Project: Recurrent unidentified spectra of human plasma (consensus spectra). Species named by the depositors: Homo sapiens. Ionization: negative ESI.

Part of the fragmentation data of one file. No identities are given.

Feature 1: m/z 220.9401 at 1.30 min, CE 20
148.955  100, 149.954  3, 162.839  5, 220.939  8

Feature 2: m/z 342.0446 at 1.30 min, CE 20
87.009  4, 111.009  20, 180.067  13, 191.020  100, 192.023  6, 213.001  6

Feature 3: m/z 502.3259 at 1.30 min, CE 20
502.324  100

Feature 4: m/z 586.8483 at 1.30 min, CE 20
191.019  13, 290.889  11, 314.889  10, 316.868  57, 352.845  31, 356.899  100, 357.902  10, 396.835  26, 400.889  62, 488.869  25

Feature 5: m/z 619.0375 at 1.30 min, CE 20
191.020  24, 323.000  6, 409.000  5, 427.010  100, 428.014  10

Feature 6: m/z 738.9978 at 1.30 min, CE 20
191.019  11, 448.992  100, 449.996  11

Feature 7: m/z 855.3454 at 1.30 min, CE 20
398.168  4, 416.178  60, 417.181  7, 420.150  3, 438.160  100, 439.163  11

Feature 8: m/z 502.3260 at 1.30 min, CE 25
331.234  1, 441.272  1, 502.324  100

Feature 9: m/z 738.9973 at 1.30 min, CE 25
111.007  3, 191.019  11, 344.981  9, 448.991  100, 449.995  11

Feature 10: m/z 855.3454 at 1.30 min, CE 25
398.168  11, 416.178  47, 417.182  6, 420.150  18, 438.160  100, 439.163  11

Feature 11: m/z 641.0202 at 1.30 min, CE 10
448.992  100, 449.995  9

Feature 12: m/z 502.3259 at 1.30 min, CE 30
331.236  4, 396.213  1, 441.271  3, 455.074  1, 484.315  1, 502.324  100
